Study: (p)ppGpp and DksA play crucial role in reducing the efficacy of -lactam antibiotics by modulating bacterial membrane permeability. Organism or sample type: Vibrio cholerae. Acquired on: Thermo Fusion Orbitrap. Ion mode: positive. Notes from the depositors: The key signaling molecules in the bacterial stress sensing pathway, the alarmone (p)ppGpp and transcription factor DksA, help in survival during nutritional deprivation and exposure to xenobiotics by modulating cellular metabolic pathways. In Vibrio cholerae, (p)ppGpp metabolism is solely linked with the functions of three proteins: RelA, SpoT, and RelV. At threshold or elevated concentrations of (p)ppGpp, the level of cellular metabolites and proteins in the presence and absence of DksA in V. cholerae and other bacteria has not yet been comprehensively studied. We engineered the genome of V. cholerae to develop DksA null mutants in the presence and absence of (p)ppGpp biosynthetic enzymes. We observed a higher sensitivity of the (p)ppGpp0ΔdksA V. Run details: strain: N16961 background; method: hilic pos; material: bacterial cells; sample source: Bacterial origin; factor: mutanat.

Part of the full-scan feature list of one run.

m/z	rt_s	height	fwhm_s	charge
410.9570	443	4.3e4	23	-
982.9787	443	3.9e4	17	-
930.4979	443	3.7e4	14	-
801.9770	443	3.4e4	16	-
546.9846	443	2.2e4	7	-
942.4784	443	2.1e4	12	-
836.5144	445	7.0e4	10	-
725.4895	445	6.9e4	17	2
807.4932	445	6.9e4	17	-
949.4862	445	6.9e4	16	-
590.0032	445	6.7e4	12	-
978.5077	445	6.4e4	14	-
959.0172	445	5.8e4	12	-
255.1568	445	5.0e4	26	-
625.9903	445	4.8e4	14	-
707.9915	445	3.9e4	10	-
568.9794	445	3.4e4	19	-
918.5177	445	3.4e4	12	-
598.9906	445	3.3e4	19	-
706.0003	445	2.9e4	12	-
594.9753	445	2.5e4	9	-
676.9787	445	2.3e4	14	-
301.1411	445	1.8e4	17	-
966.5264	446	5.9e4	14	-
631.5064	446	4.9e4	14	-
215.1254	446	4.1e4	37	-
543.9820	446	3.4e4	9	-
789.9960	446	3.1e4	7	-
105.0055	446	3.0e4	21	-
268.9498	446	3.0e4	12	-
269.0436	446	2.9e4	16	-
717.9807	446	2.8e4	10	-
444.9852	446	2.6e4	10	-
351.0819	446	2.6e4	16	-
104.9295	446	1.7e4	21	-
185.1149	448	1.8e4	10	-
833.9664	450	7.4e4	5	-
535.4771	450	6.4e4	7	-
940.9974	450	5.5e4	9	-
187.0276	450	2.5e4	14	-
132.9050	452	6.0e4	5	-
352.9598	452	5.9e4	9	-
382.9494	452	5.8e4	5	-
422.8850	453	4.9e4	5	-
348.9261	453	4.7e4	5	-
400.9034	453	4.6e4	5	-
332.8948	453	4.3e4	9	-
308.9077	453	2.4e4	5	-
218.9433	455	5.8e4	14	-
78.9558	455	5.6e4	25	-
226.9046	455	5.1e4	7	-
290.8842	455	5.1e4	9	-
142.9481	455	4.4e4	16	-
146.9256	455	3.5e4	14	-
334.8740	455	3.3e4	9	-
356.8561	455	2.3e4	11	-
418.8565	455	2.3e4	7	-
273.1672	455	1.8e4	19	-
153.0635	455	1.7e4	14	-
396.8485	455	1.4e4	7	-
376.8588	455	1.3e4	7	-
476.8152	455	1.2e4	11	-
282.8970	455	1.2e4	16	-
454.8332	455	1.2e4	14	-
522.8418	455	1.2e4	5	-
648.8216	455	9.7e3	7	-
502.8388	455	9.7e3	9	-
270.8944	455	9.3e3	5	-
560.7975	455	8.6e3	9	-
350.8350	455	8.6e3	16	-
184.9200	457	6.5e4	12	-
308.8504	457	4.2e4	16	-
415.2116	457	4.2e4	163	-
180.9784	457	1.7e4	25	-
310.8475	457	1.5e4	14	-
348.8429	457	1.4e4	11	-
392.8327	457	1.4e4	9	-
348.8688	457	1.3e4	19	-
274.2741	457	1.2e4	73	-
312.8921	457	1.1e4	11	-
390.8536	457	1.1e4	12	-
366.8089	457	1.1e4	16	-
244.8708	457	1.1e4	16	-
622.7978	457	8.8e3	7	-
440.8384	457	8.6e3	11	-
370.8508	457	7.9e3	12	-
244.8758	457	7.8e3	21	-
516.8335	457	7.6e3	11	-
406.8016	457	7.2e3	14	-
416.8121	457	6.6e3	11	-
660.7537	457	6.6e3	9	-
498.7970	457	5.7e3	12	-
186.9181	457	5.0e3	12	-
512.7919	457	4.8e3	20	-
242.8786	459	3.1e4	21	-
284.8891	459	1.9e4	16	-
202.8860	459	1.6e4	25	-
218.9174	459	1.3e4	25	-
358.9801	459	1.2e4	46	-
372.8301	459	1.1e4	12	-
324.8816	459	9.3e3	14	-
138.9384	459	8.3e3	32	-
580.8132	459	7.4e3	9	-
286.8684	459	7.2e3	18	-
576.7713	459	7.2e3	14	-
222.8887	459	6.8e3	21	-
492.7891	459	6.8e3	20	-
554.7896	459	6.6e3	20	-
722.7543	459	6.6e3	12	-
80.9539	459	6.4e3	23	-
428.8094	459	6.3e3	11	-
178.8990	459	5.0e3	12	-
596.7741	459	5.0e3	9	-
136.9402	460	5.2e4	58	-
131.1180	460	4.0e4	71	-
300.8372	460	1.7e4	16	-
306.8582	460	1.7e4	18	-
433.2416	460	1.6e4	97	-
175.1635	460	1.5e4	57	-
382.7829	460	1.1e4	21	-
364.8169	460	1.1e4	16	-
302.8344	460	1.0e4	21	-
90.0551	460	9.9e3	136	-
203.0811	460	7.8e3	11	-
470.8071	460	7.6e3	28	-
558.8312	460	7.6e3	16	-
406.8275	460	7.3e3	18	-
453.1674	460	7.2e3	23	-
532.8075	460	7.1e3	21	-
318.8033	460	7.0e3	21	-
188.1758	460	6.5e3	27	-
360.9780	460	6.2e3	35	-
450.7913	460	6.0e3	11	-
518.8129	460	5.9e3	14	-
490.8099	460	5.3e3	11	-
266.8657	462	3.4e4	25	-
200.8939	462	2.4e4	51	-
350.8480	462	1.2e4	20	-
416.2150	462	1.2e4	96	-
408.8067	462	8.2e3	19	-
138.0662	462	7.7e3	28	-
340.8557	462	7.4e3	25	-
384.7803	462	6.9e3	27	-
242.2843	462	6.8e3	188	-
320.8004	462	6.6e3	19	-
654.7462	462	6.1e3	16	-
446.7626	462	5.5e3	11	-
612.7481	462	5.3e3	11	-
194.8729	462	5.3e3	46	-
530.7629	462	4.9e3	11	-
351.3299	462	4.6e3	48	-
399.1446	464	1.8e4	14	-
430.7887	464	8.4e3	16	-
434.8305	464	6.7e3	14	-
328.8661	464	6.7e3	18	-
262.8418	464	6.2e3	32	-
506.7839	464	5.8e3	21	-
196.1809	464	5.5e3	21	-
298.8710	464	5.2e3	57	-
596.7880	464	4.9e3	16	-
466.7653	464	4.8e3	16	-
324.8244	466	2.4e4	30	-
260.8447	466	1.4e4	30	-
326.8218	466	9.7e3	21	-
260.8500	466	9.4e3	32	-
112.0506	466	7.4e3	58	-
302.8424	466	7.0e3	41	-
528.7658	466	5.9e3	21	-
268.8639	466	5.3e3	27	-
422.7755	466	5.2e3	16	-
195.1224	466	5.0e3	7	-
358.8217	466	4.9e3	25	-
316.8112	468	1.4e4	34	-
111.0554	468	1.0e4	64	-
336.7745	468	9.1e3	37	-
322.8322	468	5.9e3	39	-
486.7811	468	4.9e3	35	-
203.2230	469	2.3e4	458	-
258.8525	469	2.1e4	34	-
162.8995	469	1.7e4	83	-
340.7984	469	1.3e4	48	-
334.7772	469	1.2e4	37	-
163.0615	469	8.9e3	9	-
570.7633	469	7.6e3	21	-
129.1023	469	6.2e3	16	-
86.0602	469	5.1e3	21	-
544.7397	469	4.7e3	28	-
344.2657	471	6.0e4	58	-
432.2382	471	5.4e4	170	-
141.1387	471	2.3e4	11	-
300.8631	471	1.1e4	30	-
216.1707	471	9.1e3	46	-
98.9190	471	7.9e3	80	-
83.0605	471	7.1e3	34	-
482.4055	471	5.4e3	21	-
180.9039	473	2.4e4	53	-
376.2596	473	2.1e4	145	-
282.8397	473	1.7e4	60	-
156.0768	473	1.5e4	82	-
318.8085	473	9.0e3	30	-
